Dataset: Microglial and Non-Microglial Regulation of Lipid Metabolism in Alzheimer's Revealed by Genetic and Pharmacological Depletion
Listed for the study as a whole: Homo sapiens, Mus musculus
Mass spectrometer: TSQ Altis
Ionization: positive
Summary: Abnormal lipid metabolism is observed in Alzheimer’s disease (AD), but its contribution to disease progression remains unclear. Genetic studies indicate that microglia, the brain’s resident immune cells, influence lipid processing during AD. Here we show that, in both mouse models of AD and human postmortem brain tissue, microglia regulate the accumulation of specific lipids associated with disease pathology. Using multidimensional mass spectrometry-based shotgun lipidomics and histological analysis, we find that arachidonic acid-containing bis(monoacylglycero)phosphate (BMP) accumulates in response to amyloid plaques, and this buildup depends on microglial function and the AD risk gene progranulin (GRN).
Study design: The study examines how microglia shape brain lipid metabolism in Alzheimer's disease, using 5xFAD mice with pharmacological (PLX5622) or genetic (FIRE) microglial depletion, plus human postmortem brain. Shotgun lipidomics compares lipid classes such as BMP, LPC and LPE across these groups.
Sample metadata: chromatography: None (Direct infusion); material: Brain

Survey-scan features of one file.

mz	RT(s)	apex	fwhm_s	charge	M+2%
580.9	49	3.8e5	4	-	-
654.0	49	3.2e5	10	-	-
933.7	49	2.5e5	5	-	-
691.3	49	5.3e5	7	-	-
594.3	49	5.2e5	32	-	-
882.6	49	4.6e5	276	-	-
759.5	49	3.7e5	7	-	-
597.6	49	3.7e5	6	-	-
996.5	49	3.1e5	14	-	-
522.3	49	3.1e5	7	-	-
583.7	49	3.0e5	6	-	-
884.9	49	2.5e5	6	-	-
624.3	50	4.0e5	8	-	-
642.1	50	3.6e5	6	-	-
990.5	50	3.0e5	253	-	-
972.5	50	2.8e5	257	-	-
582.5	50	2.5e5	12	-	-
550.3	50	9.1e5	26	-	-
863.5	50	5.3e5	12	-	-
942.5	50	3.5e5	273	-	-
889.8	50	3.3e5	5	-	-
625.8	50	3.1e5	5	-	-
897.8	50	3.0e5	9	-	-
974.5	50	2.9e5	264	-	-
805.0	50	2.9e5	5	-	-
551.2	51	5.8e5	12	-	-
608.3	51	5.6e5	6	-	-
688.3	51	4.7e5	7	-	-
630.9	51	3.8e5	6	-	-
879.4	51	3.2e5	15	-	-
518.1	51	3.1e5	11	-	-
991.1	51	2.5e5	5	-	-
615.4	51	5.8e5	5	-	-
614.4	51	5.3e5	8	-	-
746.5	51	5.2e5	286	-	-
705.7	51	4.7e5	5	-	-
533.6	51	3.5e5	15	-	-
514.0	51	3.4e5	2	-	-
602.5	51	3.3e5	6	-	-
603.7	51	3.2e5	7	-	-
985.5	51	2.7e5	7	-	-
617.4	52	7.9e5	20	-	-
599.6	52	5.5e5	7	-	-
662.4	52	4.9e5	12	-	-
844.7	52	3.8e5	5	-	-
563.8	52	3.3e5	3	-	-
541.2	52	3.3e5	9	-	-
904.2	52	3.0e5	8	-	-
707.7	52	3.0e5	4	-	-
908.2	52	2.7e5	6	-	-
987.6	52	2.6e5	254	1	-
727.9	52	2.6e5	254	-	-
669.4	52	7.3e5	285	-	-
616.4	52	5.1e5	6	-	-
560.7	52	4.7e5	10	-	-
663.5	52	3.8e5	263	-	-
598.8	52	3.3e5	12	-	-
578.0	52	3.1e5	7	-	-
690.0	52	3.0e5	252	-	-
903.5	52	2.7e5	5	-	-
918.8	52	2.6e5	8	-	-
975.5	52	2.5e5	276	-	-
573.1	53	6.0e5	6	-	-
552.8	53	4.7e5	4	-	-
513.5	53	3.9e5	5	-	-
543.3	53	3.9e5	17	-	-
508.1	53	3.8e5	24	-	-
648.0	53	3.7e5	4	-	-
542.8	53	3.2e5	4	-	-
518.9	53	3.1e5	5	-	-
703.5	53	3.1e5	255	-	-
553.6	53	4.6e5	3	-	-
951.5	53	4.6e5	251	-	-
640.2	53	4.2e5	5	-	-
950.7	53	3.5e5	251	-	-
552.0	53	3.2e5	8	-	-
821.8	53	3.1e5	3	-	-
654.8	53	2.9e5	250	-	-
632.1	53	2.8e5	8	-	-
836.7	54	7.1e5	4	-	-
837.4	54	6.2e5	251	-	-
666.5	54	3.5e5	275	-	-
980.5	54	3.2e5	259	1	-
955.4	54	3.1e5	21	-	-
716.5	54	3.1e5	262	-	-
911.4	54	2.9e5	267	-	-
720.2	54	2.6e5	5	-	-
528.3	54	4.9e5	17	-	-
570.4	54	4.8e5	24	-	-
896.7	54	3.9e5	4	-	-
916.5	54	3.6e5	250	-	-
944.1	54	3.4e5	5	-	-
667.3	54	3.3e5	262	-	-
638.8	54	3.0e5	5	-	-
980.1	54	2.7e5	4	-	-
968.5	54	2.6e5	279	-	-
962.0	54	2.5e5	6	-	-
512.3	55	7.6e5	20	-	-
553.2	55	6.0e5	5	-	-
561.9	55	5.9e5	10	-	-
535.6	55	4.7e5	9	-	-
618.4	55	4.2e5	268	-	-
648.6	55	3.4e5	273	-	-
588.8	55	3.3e5	7	-	-
730.9	55	3.1e5	7	-	-
629.6	55	2.8e5	263	-	-
611.8	55	2.8e5	4	-	-
540.3	55	2.5e5	19	-	-
571.9	55	4.6e5	9	-	-
555.7	55	4.0e5	6	-	-
993.4	55	3.0e5	273	1	-
690.7	55	2.8e5	10	-	-
585.8	55	2.7e5	6	-	-
755.6	56	4.4e5	254	-	-
538.3	56	4.2e5	11	-	-
552.4	56	4.1e5	3	-	-
555.3	56	3.8e5	7	-	-
664.6	56	3.4e5	18	-	-
658.2	56	3.3e5	3	-	-
785.1	56	3.1e5	4	-	-
933.4	56	2.8e5	22	-	-
616.0	56	2.7e5	4	-	-
896.4	56	7.8e5	3	1	-
895.5	56	5.6e5	5	-	-
584.4	56	2.7e5	6	-	-
831.7	57	3.4e5	3	-	-
715.8	57	2.8e5	248	-	-
924.5	57	2.6e5	8	-	-
986.6	57	2.5e5	255	-	-
997.5	57	2.4e5	28	-	-
636.2	57	5.9e5	282	-	-
941.6	57	4.9e5	246	-	-
528.0	57	4.9e5	5	-	-
880.5	57	3.8e5	279	-	-
605.7	57	3.7e5	4	-	-
625.2	57	3.6e5	15	-	-
728.7	57	2.8e5	247	-	-
983.0	57	2.6e5	247	-	-
553.4	58	6.0e5	4	-	-
650.4	58	5.7e5	4	-	-
535.2	58	5.0e5	5	-	-
747.4	58	4.2e5	265	-	-
649.4	58	3.9e5	253	-	-
557.9	58	3.5e5	5	-	-
921.9	58	3.1e5	3	-	-
893.8	58	3.1e5	3	-	-
901.9	58	3.0e5	4	-	-
938.2	58	2.9e5	257	1	-
952.2	58	2.6e5	4	-	-
973.2	58	2.5e5	4	-	-
698.3	58	4.0e5	12	-	-
877.6	58	3.7e5	271	-	-
514.2	58	3.5e5	6	-	-
956.5	58	3.4e5	262	-	-
955.8	58	3.4e5	246	-	-
621.6	58	2.8e5	249	-	-
965.5	58	2.6e5	254	-	-
673.2	58	2.5e5	256	-	-
685.8	58	2.4e5	245	-	-
726.5	59	6.2e5	245	1	-
779.5	59	4.9e5	268	-	-
725.8	59	4.7e5	245	-	-
831.6	59	3.9e5	272	-	-
508.4	59	3.6e5	2	-	-
660.5	59	3.1e5	260	-	-
718.6	59	3.1e5	249	-	-
958.7	59	3.0e5	268	1	-
673.5	59	3.0e5	245	-	-
903.3	59	2.7e5	255	-	-
704.4	59	2.7e5	244	-	-
623.9	59	2.7e5	245	-	-
622.7	59	2.6e5	257	-	-
565.2	59	1.9e6	9	1	-
567.3	59	7.9e5	12	-	-
731.7	59	5.1e5	244	-	-
686.4	59	3.8e5	247	-	-
633.5	59	3.8e5	250	-	-
632.4	59	3.2e5	277	-	-
721.6	59	3.2e5	250	-	-
602.4	59	3.1e5	251	-	-
777.0	59	3.1e5	247	-	-
927.5	59	3.0e5	253	-	-
844.1	59	3.0e5	245	-	-
603.7	59	2.7e5	252	-	-
715.3	59	2.6e5	274	-	-
926.1	59	2.5e5	246	-	-
942.2	59	2.5e5	5	-	-
525.2	60	8.1e5	26	-	-
524.2	60	6.7e5	3	-	-
617.5	60	4.8e5	247	-	-
721.3	60	4.3e5	254	-	-
745.8	60	3.8e5	242	-	-
979.5	60	3.4e5	246	-	-
667.0	60	2.9e5	251	-	-
743.3	60	2.7e5	243	-	-
904.6	60	2.6e5	271	-	-
639.3	60	7.7e5	251	1	-
935.6	60	3.5e5	252	-	-
644.7	60	3.2e5	256	-	-
923.5	60	3.0e5	249	-	-
912.8	60	2.9e5	251	-	-
674.1	60	2.7e5	250	-	-
744.9	60	2.5e5	247	-	-
689.0	60	2.5e5	244	-	-
856.9	301	2.7e5	249	-	-
620.1	302	3.3e5	265	-	-
786.2	303	2.9e5	245	-	-
636.7	303	3.5e5	253	-	-
749.4	303	3.3e5	18	-	-
987.6	303	2.5e5	287	-	-
961.7	304	2.9e5	254	-	-
757.1	305	2.7e5	10	-	-
966.5	306	3.1e5	292	-	-
759.7	306	2.7e5	247	-	-
937.0	306	2.7e5	6	-	-
631.6	307	4.3e5	6	-	-
964.5	307	3.2e5	275	-	-
639.9	307	2.4e5	12	-	-
658.9	307	3.1e5	68	-	-
688.8	308	2.7e5	5	-	-
891.7	308	2.6e5	6	-	-
623.5	308	2.4e5	254	-	-
932.6	309	4.6e5	4	-	-
890.7	309	2.7e5	3	-	-
804.8	310	3.6e5	9	-	-
872.6	310	3.6e5	7	-	-
718.3	310	2.9e5	8	-	-
702.2	310	2.5e5	255	-	-
996.5	311	2.5e5	15	-	-
777.8	311	3.2e5	6	-	-
831.2	313	3.1e5	14	-	-
609.3	314	4.6e5	14	-	-
803.8	315	3.7e5	8	-	-
924.9	315	3.0e5	7	-	-
961.5	315	3.3e5	10	-	-
882.2	316	3.4e5	6	-	-
938.8	316	2.5e5	4	-	-
728.7	316	2.5e5	18	-	-
697.7	317	3.0e5	11	-	-
908.1	317	2.6e5	16	-	-
676.3	317	2.5e5	7	-	-
600.8	318	2.8e5	6	-	-
751.1	318	2.5e5	7	-	-
709.0	318	2.4e5	3	-	-
708.5	319	3.4e5	47	-	-
730.6	319	3.6e5	6	-	-
686.9	320	3.2e5	19	-	-
748.8	320	2.9e5	17	-	-
786.8	321	5.6e5	6	-	-
605.3	321	4.3e5	24	-	-
874.5	321	3.7e5	46	1	-
604.6	321	3.4e5	18	-	-
953.5	321	3.1e5	38	-	-
675.8	321	2.5e5	2	-	-
657.2	321	2.4e5	13	-	-
779.6	323	1.3e6	3	-	-
804.7	323	4.9e5	9	-	-
867.5	323	4.3e5	13	-	-
746.1	323	3.5e5	6	-	-
656.0	323	3.4e5	16	-	-
939.4	323	2.6e5	17	-	-
668.5	323	4.7e5	7	-	-
901.4	323	3.0e5	10	-	-
969.2	323	2.8e5	7	-	-
660.6	323	2.6e5	46	-	-
707.9	323	2.5e5	13	-	-
877.4	323	2.5e5	6	-	-
926.5	324	2.8e5	294	-	-
927.5	324	2.7e5	17	-	-
685.2	325	5.2e5	5	-	-
611.5	325	3.2e5	23	-	-
732.5	325	2.9e5	16	-	-
601.3	326	4.7e5	23	-	-
891.7	326	2.8e5	9	-	-
727.5	327	3.5e5	26	-	-
625.6	327	3.4e5	20	-	-
867.3	327	2.6e5	18	-	-
825.0	328	2.8e5	5	-	-
666.1	328	2.6e5	20	-	-
686.6	329	3.0e5	68	-	-
614.3	329	2.6e5	23	-	-
820.3	330	4.2e5	14	-	-
618.4	330	2.9e5	25	-	-
626.9	330	2.6e5	13	-	-
663.2	331	3.1e5	9	-	-
603.4	331	3.0e5	23	-	-
660.0	331	2.9e5	5	-	-
825.8	331	2.8e5	5	-	-
640.4	331	2.7e5	8	-	-
977.5	331	2.5e5	13	-	-
625.2	331	4.2e5	50	-	-
887.7	331	3.2e5	7	-	-
977.0	331	3.1e5	4	-	-
677.8	331	2.8e5	16	-	-
663.6	332	3.2e5	42	-	-
749.6	332	3.0e5	26	-	-
961.7	333	4.3e5	26	-	-
639.6	333	3.1e5	6	-	-
960.6	334	2.7e5	38	-	-
746.4	335	3.8e5	29	-	-
924.5	335	3.7e5	18	-	-
997.6	336	4.7e5	6	-	-
732.6	336	2.6e5	10	-	-
786.5	337	5.2e5	28	-	-
830.8	337	4.8e5	8	-	-
730.4	337	3.8e5	30	-	-
902.0	337	2.6e5	6	-	-
657.1	337	2.5e5	36	-	-
620.3	337	2.5e5	16	-	-
709.2	337	2.4e5	4	-	-
640.7	338	4.6e5	6	-	-
732.4	338	2.9e5	18	-	-
699.5	338	2.9e5	34	-	-
779.2	339	4.4e5	18	-	-
683.9	339	2.9e5	14	-	-
970.5	339	2.7e5	23	-	-
692.7	340	5.3e5	4	-	-
713.4	340	4.1e5	21	1	-
804.2	340	3.9e5	6	-	-
710.4	340	3.7e5	300	-	-
837.2	340	2.8e5	6	-	-
600.9	340	2.8e5	10	-	-
666.4	340	2.7e5	26	-	-
754.0	341	5.3e5	6	-	-
730.4	341	4.3e5	36	-	-
898.5	341	3.1e5	30	-	-
747.2	341	2.9e5	9	-	-
934.9	341	2.9e5	6	1	-
779.9	341	2.9e5	10	-	-
883.7	341	2.9e5	15	-	-
863.1	341	2.7e5	10	-	-
674.3	341	2.6e5	10	-	-
888.4	341	2.5e5	26	-	-
615.9	342	5.0e5	10	-	-
871.2	342	2.4e5	20	-	-
943.8	343	6.6e5	5	-	-
707.2	343	3.2e5	24	-	-
968.4	343	2.9e5	27	-	-
778.1	343	2.7e5	8	-	-
937.5	343	2.5e5	20	-	-
657.8	344	4.3e5	6	-	-
898.3	344	2.6e5	14	1	-
901.6	345	5.6e5	10	-	-
802.1	345	3.2e5	10	-	-
719.4	345	3.0e5	8	-	-
903.4	345	2.5e5	21	-	-
718.4	346	3.9e5	13	-	-
609.5	346	3.3e5	10	-	-
608.2	346	3.3e5	8	-	-
706.1	346	2.8e5	4	-	-
661.1	346	2.8e5	21	-	-
934.5	347	3.0e5	42	-	-
710.5	347	3.2e5	6	-	-
645.4	347	2.5e5	19	-	-
958.7	348	2.5e5	75	1	-
781.5	349	8.1e5	55	-	-
857.1	349	2.7e5	4	-	-
910.9	349	2.5e5	4	-	-
649.8	349	2.5e5	18	-	-
700.5	350	3.7e5	43	-	-
648.9	350	2.8e5	18	-	-
629.4	351	4.8e5	8	-	-
630.6	351	3.5e5	14	-	-
901.9	351	3.0e5	4	1	-
707.6	352	3.6e5	53	-	-
929.1	352	2.8e5	10	-	-
613.3	352	3.2e5	21	-	-
757.7	352	2.6e5	18	-	-
754.2	353	7.4e5	3	-	-
647.4	353	3.6e5	60	-	-
603.6	353	2.9e5	30	-	-
745.6	353	2.6e5	30	-	-
642.0	353	2.5e5	25	-	-
966.3	354	2.8e5	10	-	-
863.1	354	2.4e5	3	-	-
627.9	355	2.6e5	25	-	-
760.8	356	2.8e5	8	-	-
920.6	356	2.7e5	9	-	-
980.5	356	2.5e5	28	-	-
893.6	356	2.5e5	29	-	-
603.0	356	2.7e5	18	-	-
780.1	357	4.5e5	6	-	-
938.1	357	2.5e5	6	-	-
892.3	357	2.4e5	12	-	-
643.0	357	2.4e5	10	-	-
623.4	358	2.8e5	34	-	-
646.8	358	2.7e5	22	-	-
991.5	358	2.6e5	22	1	-
662.9	358	2.5e5	14	-	-
748.8	359	3.0e5	21	-	-
705.5	359	2.8e5	41	-	-
701.0	359	2.5e5	15	-	-
890.9	359	2.5e5	13	-	-
755.5	360	5.9e5	26	-	-
724.7	360	4.3e5	8	-	-
777.3	360	2.7e5	9	-	-
912.5	360	3.8e5	14	1	-
631.6	360	3.1e5	8	-	-
998.6	361	4.4e5	8	-	-
805.7	361	3.7e5	7	-	-
